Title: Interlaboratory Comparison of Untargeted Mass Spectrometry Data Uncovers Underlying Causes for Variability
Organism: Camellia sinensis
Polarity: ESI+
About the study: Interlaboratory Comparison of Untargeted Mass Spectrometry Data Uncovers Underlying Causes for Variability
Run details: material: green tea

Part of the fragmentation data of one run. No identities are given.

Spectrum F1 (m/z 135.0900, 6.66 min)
mz,intensity
77.041,9
79.054,19
91.054,80
93.070,15
94.042,32
97.041,11
105.070,18
107.088,100
108.089,12
115.056,46
116.059,14
117.072,81
118.073,22
122.037,93

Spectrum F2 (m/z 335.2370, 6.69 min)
mz,intensity
95.087,9
107.086,17
109.104,10
121.102,9
123.115,10
135.120,17
203.035,19
215.033,100
216.040,11
252.880,40
254.876,21
255.101,24
281.079,12
291.140,15

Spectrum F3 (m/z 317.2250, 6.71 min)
mz,intensity
109.101,17
119.086,11
123.118,14
136.932,51
137.059,12
153.056,41
163.113,16
234.909,63
255.211,10
273.222,70
274.225,11
301.214,11
305.083,100
306.086,16

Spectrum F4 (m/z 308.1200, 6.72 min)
mz,intensity
119.050,9
147.045,4
173.060,5
281.115,4
291.194,3
293.081,100
294.085,23
295.089,3

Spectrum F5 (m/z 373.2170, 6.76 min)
mz,intensity
116.069,33
137.062,53
179.072,16
233.115,22
234.907,100
238.179,60
269.271,21
333.197,25
343.172,24
343.191,74
344.222,28
356.221,25
358.201,26
358.234,16

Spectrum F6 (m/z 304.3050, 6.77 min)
mz,intensity
72.045,4
91.055,7
131.050,54
132.053,6
137.060,23
145.066,15
163.076,47
164.080,8
177.092,54
178.094,11
212.238,13
287.199,5
293.083,8
304.301,100

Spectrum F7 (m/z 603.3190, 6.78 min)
mz,intensity
111.046,15
119.085,14
121.102,100
179.143,23
219.174,53
259.097,90
260.100,18
271.097,20
285.110,27
301.107,24
367.115,14
407.148,59
408.151,14
585.283,20

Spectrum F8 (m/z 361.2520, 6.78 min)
mz,intensity
209.116,15
238.994,22
240.000,4
254.018,64
255.020,4
315.229,100
316.230,19
317.226,3
329.210,15
330.214,4
343.227,7
345.245,5

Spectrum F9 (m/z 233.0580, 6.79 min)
mz,intensity
119.050,28
119.085,6
137.061,3
195.931,4
218.021,100
219.025,12

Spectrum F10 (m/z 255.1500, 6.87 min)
mz,intensity
119.086,24
137.023,33
137.059,28
147.048,27
163.078,27
171.081,39
175.003,22
175.076,59
185.095,23
189.091,100
203.107,61
213.161,29
227.143,27
233.050,46

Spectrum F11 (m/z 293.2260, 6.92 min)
mz,intensity
69.070,20
81.069,6
107.087,18
109.065,12
109.102,12
121.104,4
123.118,33
125.097,37
151.113,100
152.118,9
157.103,7
275.173,5
275.196,4
277.216,9

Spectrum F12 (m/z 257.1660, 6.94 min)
mz,intensity
136.932,100

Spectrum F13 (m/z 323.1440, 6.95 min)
mz,intensity
121.104,6
123.045,100
124.048,7
147.047,8
149.023,5
149.060,7
189.092,47
190.099,4
191.181,6
203.107,4
253.084,6
269.084,9
271.102,5
309.114,3

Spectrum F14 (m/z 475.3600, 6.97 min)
mz,intensity
137.059,4
240.178,3
241.178,100
242.181,13
359.173,5

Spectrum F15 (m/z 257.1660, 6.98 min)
mz,intensity
121.103,7
133.101,6
135.119,6
136.932,100
145.102,10
147.115,6
159.117,30
173.133,22
177.958,10
193.050,18
199.151,6
215.177,14
241.198,7
243.173,7

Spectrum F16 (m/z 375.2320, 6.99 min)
mz,intensity
119.051,18
137.061,5
217.083,26
221.121,6
261.189,9
315.157,6
315.194,100
316.196,20

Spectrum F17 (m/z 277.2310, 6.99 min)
mz,intensity
79.055,19
81.070,20
93.070,49
95.086,19
107.086,46
109.102,17
121.102,69
133.102,16
135.117,100
136.120,12
147.117,14
149.133,47
235.169,12
259.205,12

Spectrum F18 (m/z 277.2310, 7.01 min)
mz,intensity
79.055,20
81.071,20
93.071,50
95.086,24
107.086,55
109.102,16
119.086,16
121.102,77
133.102,19
135.118,100
137.061,58
147.118,14
149.133,48
221.155,13

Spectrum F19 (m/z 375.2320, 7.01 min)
mz,intensity
119.087,17
193.122,11
215.182,11
217.084,15
243.178,15
261.186,97
262.186,11
315.166,23
315.193,100
316.200,30
335.132,12
343.191,12
345.203,18
358.247,23

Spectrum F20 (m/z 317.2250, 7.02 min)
mz,intensity
69.070,15
107.087,25
109.099,15
121.102,22
123.120,22
136.933,61
137.061,62
151.111,18
219.146,16
234.907,69
271.203,18
273.226,23
299.200,100
301.223,16

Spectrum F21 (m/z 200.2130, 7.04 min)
mz,intensity
88.077,53
95.087,37
102.093,42
105.072,43
107.087,33
109.101,30
119.087,35
132.035,28
133.101,34
141.038,44
145.102,100
147.044,28
147.120,52
159.119,57

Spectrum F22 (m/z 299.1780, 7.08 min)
mz,intensity
107.086,10
109.100,13
119.086,15
123.118,15
145.097,15
151.113,11
185.134,11
245.156,11
253.192,15
255.212,13
257.152,10
261.073,18
283.224,100
284.226,22

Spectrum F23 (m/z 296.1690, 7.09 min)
mz,intensity
137.060,100
149.094,7
161.996,8
191.054,6
226.093,65
247.148,6
250.211,6
250.226,9
253.196,24
257.150,26
259.166,8
261.220,6
277.207,7
282.220,8

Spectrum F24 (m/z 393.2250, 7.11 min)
mz,intensity
149.024,43
150.029,4
151.041,4
177.056,6
195.081,5
203.071,19
205.087,14
213.091,10
281.080,4
319.133,5
337.144,100
338.147,25
355.187,3

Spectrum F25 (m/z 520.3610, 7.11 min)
mz,intensity
104.108,61
109.105,3
137.060,7
151.041,8
184.074,100
185.078,6
258.110,6
289.147,5
395.186,7
396.191,4
502.332,25
503.335,10
504.332,3

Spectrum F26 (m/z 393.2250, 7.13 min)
mz,intensity
95.083,6
137.061,13
149.024,45
177.059,9
195.078,9
203.071,20
205.086,19
213.091,17
254.875,7
295.164,9
319.135,9
337.143,100
338.149,30
355.188,10

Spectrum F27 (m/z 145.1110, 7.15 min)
mz,intensity
91.055,14
103.055,7
103.957,49
105.071,100
105.954,25
106.075,12
115.055,6
117.071,48
118.073,7
119.084,5
129.070,18
130.078,65
131.082,11
143.086,24

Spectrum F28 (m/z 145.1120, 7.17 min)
mz,intensity
91.055,13
103.957,11
105.071,100
105.954,5
106.074,9
115.056,7
117.071,43
128.063,6
129.070,14
130.078,75
131.082,7
143.086,27

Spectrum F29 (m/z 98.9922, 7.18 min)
mz,intensity
77.037,5
80.975,100

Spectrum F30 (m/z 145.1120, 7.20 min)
mz,intensity
91.055,12
103.956,12
105.071,100
105.954,7
106.074,9
115.055,7
117.071,42
118.073,6
129.071,14
130.078,74
131.081,10
143.086,25
